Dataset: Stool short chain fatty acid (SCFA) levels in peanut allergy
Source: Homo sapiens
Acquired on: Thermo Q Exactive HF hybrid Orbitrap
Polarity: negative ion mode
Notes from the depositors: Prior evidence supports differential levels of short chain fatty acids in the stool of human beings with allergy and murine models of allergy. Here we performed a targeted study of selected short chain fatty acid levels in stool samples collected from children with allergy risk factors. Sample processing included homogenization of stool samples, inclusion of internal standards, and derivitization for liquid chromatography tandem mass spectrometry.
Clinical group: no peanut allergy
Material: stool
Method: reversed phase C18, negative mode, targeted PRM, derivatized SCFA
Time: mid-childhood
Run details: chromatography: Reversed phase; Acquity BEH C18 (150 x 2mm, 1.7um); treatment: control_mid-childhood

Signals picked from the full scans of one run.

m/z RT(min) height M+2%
234.052 4.02 1.9e4 -
207.051 4.02 1.7e4 -
224.999 4.02 1.6e4 -
236.104 4.02 2.3e4 -
288.859 4.05 2.4e4 -
426.829 4.05 2.4e4 -
262.859 4.05 2.3e4 -
190.881 4.05 2.2e4 -
325.844 4.05 2.2e4 -
408.824 4.05 1.9e4 -
189.850 4.05 1.7e4 -
242.874 4.05 1.7e4 -
335.862 4.05 1.6e4 -
296.820 4.05 1.6e4 -
181.899 4.05 1.5e4 -
253.904 4.05 1.2e4 -
324.834 4.05 1.2e4 -
474.834 4.06 2.3e4 -
365.815 4.06 2.1e4 -
224.861 4.06 2.1e4 -
378.779 4.06 2.1e4 -
266.855 4.06 2.0e4 -
397.826 4.06 1.9e4 -
182.921 4.06 1.9e4 -
357.839 4.06 1.8e4 -
155.865 4.06 1.8e4 -
208.824 4.06 1.8e4 -
417.855 4.06 1.8e4 -
319.810 4.06 1.8e4 -
385.834 4.06 1.8e4 -
233.856 4.06 1.7e4 -
349.867 4.06 1.7e4 -
161.913 4.06 1.7e4 -
388.801 4.06 1.7e4 -
328.831 4.06 1.6e4 -
258.857 4.06 1.5e4 -
324.846 4.06 1.4e4 -
236.857 4.06 1.4e4 -
408.842 4.06 1.4e4 -
230.909 4.06 1.4e4 -
407.782 4.06 1.1e4 -
190.947 4.06 9.6e3 -
268.868 4.06 2.1e4 -
204.936 4.06 1.9e4 -
286.841 4.06 1.7e4 -
150.933 4.06 1.6e4 -
235.990 4.06 1.6e4 -
171.931 4.06 1.4e4 -
195.927 4.06 1.4e4 -
268.878 4.06 1.2e4 -
219.950 4.07 2.3e4 -
189.921 4.07 2.3e4 -
195.924 4.07 2.2e4 -
281.914 4.07 2.2e4 -
200.880 4.07 2.0e4 -
455.787 4.07 1.7e4 -
354.829 4.07 1.6e4 -
254.880 4.07 1.6e4 -
244.013 4.07 1.5e4 -
346.867 4.07 1.4e4 -
446.766 4.07 1.3e4 -
344.851 4.07 1.2e4 -
279.861 4.07 1.2e4 -
253.861 4.07 1.0e4 -
198.921 4.07 1.9e4 -
200.890 4.07 1.6e4 -
325.868 4.07 1.5e4 -
373.848 4.07 1.5e4 -
381.787 4.07 1.4e4 -
386.862 4.07 1.3e4 -
464.879 4.07 1.3e4 -
247.890 4.07 1.3e4 -
356.824 4.07 1.2e4 -
244.900 4.08 2.3e4 -
235.862 4.08 2.1e4 -
408.848 4.08 1.8e4 -
266.882 4.08 1.7e4 -
363.876 4.08 1.6e4 -
305.876 4.08 1.3e4 -
369.811 4.08 1.2e4 -
465.824 4.08 1.2e4 -
307.861 4.08 1.1e4 -
439.814 4.08 1.1e4 -
267.953 4.08 1.1e4 -
437.830 4.08 1.0e4 -
211.914 4.08 2.2e4 -
186.892 4.08 1.8e4 -
170.832 4.08 1.7e4 -
207.878 4.08 1.5e4 -
455.821 4.08 1.4e4 -
301.824 4.08 1.4e4 -
286.912 4.08 1.2e4 -
279.902 4.08 1.0e4 -
278.853 4.09 1.9e4 -
153.932 4.09 1.6e4 -
430.863 4.09 1.5e4 -
177.940 4.09 1.0e4 -
261.920 4.09 2.3e4 -
193.926 4.09 2.2e4 -
387.834 4.09 2.2e4 -
188.887 4.09 1.9e4 -
172.870 4.09 1.3e4 -
319.889 4.09 1.1e4 -
306.859 4.10 2.4e4 -
337.889 4.10 2.4e4 -
392.870 4.10 1.7e4 -
183.912 4.10 1.3e4 -
226.899 4.10 1.2e4 -
228.994 4.10 1.0e4 -
177.844 4.10 2.1e4 -
398.887 4.10 2.1e4 -
344.822 4.10 1.4e4 -
274.859 4.10 1.4e4 -
423.850 4.10 1.3e4 -
303.896 4.10 1.1e4 -
213.897 4.10 1.1e4 -
299.851 4.10 1.0e4 -
279.955 4.11 2.3e4 -
358.810 4.11 1.6e4 -
458.862 4.11 1.5e4 -
248.922 4.11 1.4e4 -
451.808 4.11 1.2e4 -
211.097 4.11 1.2e4 -
306.909 4.11 1.1e4 -
210.949 4.11 1.1e4 -
325.906 4.11 1.9e4 -
333.897 4.11 1.5e4 -
154.896 4.11 1.3e4 -
349.902 4.11 1.2e4 -
211.908 4.11 1.0e4 -
377.867 4.12 2.3e4 -
411.894 4.12 2.0e4 -
405.876 4.12 1.5e4 -
359.862 4.12 1.5e4 -
345.894 4.12 1.4e4 -
261.914 4.12 1.0e4 -
410.813 4.12 2.1e4 -
163.940 4.12 2.0e4 -
403.878 4.12 1.9e4 -
267.909 4.12 1.8e4 -
211.830 4.12 1.6e4 -
377.858 4.12 1.6e4 -
231.871 4.12 1.5e4 -
247.885 4.12 1.4e4 -
314.851 4.12 1.4e4 -
242.874 4.12 1.1e4 -
369.844 4.12 1.0e4 -
314.830 4.12 1.0e4 -
213.887 4.12 2.0e4 -
320.871 4.12 1.8e4 -
179.841 4.12 1.8e4 -
426.807 4.12 1.5e4 -
195.906 4.12 1.5e4 -
218.963 4.12 1.4e4 -
295.882 4.12 1.4e4 -
334.870 4.12 1.4e4 -
447.827 4.12 1.2e4 -
374.847 4.12 1.0e4 -
171.102 4.12 9.7e3 -
223.902 4.13 2.0e4 -
339.912 4.13 2.0e4 -
367.815 4.13 1.5e4 -
359.853 4.13 1.5e4 -
239.896 4.13 1.5e4 -
304.918 4.13 1.4e4 -
219.845 4.13 1.4e4 -
312.888 4.13 1.3e4 -
295.905 4.13 1.3e4 -
298.941 4.13 1.0e4 -
272.899 4.13 8.9e3 -
321.904 4.13 2.4e4 -
273.923 4.13 1.6e4 -
276.922 4.13 1.3e4 -
411.855 4.13 1.2e4 -
159.102 4.13 1.2e4 -
334.860 4.13 1.0e4 -
180.930 4.13 9.9e3 -
186.887 4.13 9.3e3 -
299.991 4.14 2.2e4 -
282.954 4.14 2.1e4 -
414.789 4.14 1.1e4 -
192.890 4.14 1.1e4 -
323.900 4.14 1.9e4 -
267.887 4.14 1.8e4 -
259.816 4.14 1.6e4 -
345.864 4.14 1.4e4 -
492.806 4.14 1.3e4 -
387.876 4.14 1.2e4 -
169.907 4.14 1.2e4 -
181.016 4.15 8.4e3 -
365.889 4.15 1.8e4 -
156.987 4.15 8.1e3 -
216.909 4.16 1.2e4 -
243.926 4.16 1.1e4 -
216.889 4.16 9.0e3 -
399.920 4.16 2.4e4 -
235.990 4.16 2.2e4 -
418.846 4.16 1.7e4 -
301.934 4.16 1.6e4 -
332.932 4.16 1.2e4 -
